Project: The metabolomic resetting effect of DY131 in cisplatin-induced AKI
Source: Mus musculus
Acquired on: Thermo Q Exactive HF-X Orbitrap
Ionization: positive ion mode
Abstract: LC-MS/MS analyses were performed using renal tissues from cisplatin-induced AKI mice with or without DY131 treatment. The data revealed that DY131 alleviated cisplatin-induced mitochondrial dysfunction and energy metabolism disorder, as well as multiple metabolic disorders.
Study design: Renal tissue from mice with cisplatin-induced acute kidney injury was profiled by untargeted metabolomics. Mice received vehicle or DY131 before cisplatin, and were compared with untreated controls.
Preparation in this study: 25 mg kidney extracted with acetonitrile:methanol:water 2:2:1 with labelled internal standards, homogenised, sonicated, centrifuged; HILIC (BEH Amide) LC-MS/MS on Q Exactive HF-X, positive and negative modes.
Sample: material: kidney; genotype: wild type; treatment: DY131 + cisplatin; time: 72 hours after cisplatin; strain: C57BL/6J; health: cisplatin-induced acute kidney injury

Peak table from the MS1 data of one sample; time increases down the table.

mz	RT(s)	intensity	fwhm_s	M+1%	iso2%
501.2	577	8.1e3	17	-	-
202.1	578	2.7e4	66	-	-
104.1	579	2.1e5	10	-	-
237.2	579	7.4e4	7	-	-
195.1	579	2.7e4	10	-	-
344.2	579	2.5e4	84	-	-
269.1	579	2.1e4	86	-	-
307.2	579	1.2e4	16	-	-
209.2	580	9.1e4	12	23	-
430.2	581	2.6e4	31	-	-
240.1	581	8.6e3	40	-	-
282.2	582	1.1e4	12	-	-
216.1	582	8.7e3	33	-	-
457.2	582	7.6e3	16	-	-
80.0	583	3.2e4	15	-	-
322.2	583	2.0e4	46	-	-
420.3	583	1.0e4	30	-	-
187.1	584	3.4e4	4	-	-
308.2	584	2.5e4	35	-	-
254.1	584	1.8e4	73	-	-
279.1	584	1.2e4	12	-	-
214.1	584	9.3e3	11	-	-
235.2	584	9.0e3	10	-	-
105.1	585	1.7e4	76	-	-
270.1	585	1.6e4	68	-	-
103.1	585	1.4e4	5	-	-
402.1	585	7.5e3	12	-	-
225.2	586	7.8e4	10	-	-
153.1	586	7.3e4	5	-	-
323.2	586	2.2e4	30	-	-
375.1	587	1.5e4	44	-	-
261.1	587	1.3e4	35	-	-
279.1	587	9.5e3	6	-	-
106.1	588	8.0e4	56	-	-
167.1	588	3.1e4	24	-	-
248.1	588	8.7e3	8	-	-
75.0	588	7.0e3	39	-	-
195.1	589	2.5e4	8	-	-
104.1	590	2.0e5	8	-	-
399.1	590	9.9e3	18	-	-
153.1	591	7.2e4	6	-	-
200.1	591	5.1e4	92	-	-
281.0	591	4.9e4	49	21	-
182.1	591	3.8e4	123	-	-
298.2	591	7.7e3	10	-	-
297.1	591	6.3e3	8	-	-
325.2	591	3.0e4	15	-	-
360.1	591	1.3e4	51	-	-
332.1	591	8.2e3	11	-	-
209.2	592	1.0e5	10	22	-
225.2	592	9.4e4	15	-	-
244.2	592	1.8e4	7	-	-
294.2	592	1.5e4	19	-	-
92.1	593	1.1e4	4	-	-
153.1	594	8.1e4	41	-	-
198.0	594	4.0e4	63	-	-
242.2	594	3.1e4	34	-	-
311.2	594	1.6e4	29	-	-
161.1	594	1.3e4	35	-	-
279.1	594	1.1e4	7	-	-
203.1	594	9.7e3	11	-	-
76.1	594	7.9e3	17	-	-
276.2	594	7.5e3	28	-	-
537.2	594	5.8e3	5	-	-
288.3	595	3.2e5	71	17	-
328.2	595	7.7e4	68	-	-
256.3	595	6.4e4	6	-	-
187.1	595	3.6e4	11	-	-
351.2	595	2.5e4	48	-	-
250.2	595	1.8e4	24	-	-
346.1	595	1.6e4	28	-	-
173.1	595	1.5e4	26	-	-
241.2	595	1.3e4	40	-	-
196.1	595	1.2e4	34	-	-
237.2	596	1.0e5	4	-	-
74.1	596	4.6e4	20	-	-
80.0	596	3.3e4	78	-	-
82.1	596	1.1e4	4	-	-
238.2	597	4.3e4	11	-	-
233.9	597	3.1e4	21	-	-
189.0	597	2.6e4	69	-	-
211.2	597	2.6e4	11	-	-
220.9	597	2.4e4	58	-	-
332.1	597	8.1e3	11	-	-
264.2	597	7.8e3	17	-	-
297.1	597	7.3e3	9	-	-
194.2	598	1.8e5	84	-	-
212.2	598	8.1e4	36	-	-
244.2	598	1.9e4	10	-	-
233.2	598	1.3e4	12	-	-
214.1	598	1.1e4	20	-	-
220.1	598	8.7e3	24	-	-
270.2	599	1.1e4	10	-	-
433.3	599	8.9e3	10	-	-
610.2	599	8.7e3	11	-	-
552.5	599	8.3e3	4	-	-
235.9	600	2.9e4	19	-	-
183.1	600	1.3e4	12	-	-
311.2	600	1.2e4	15	-	-
325.2	601	2.7e4	21	-	-
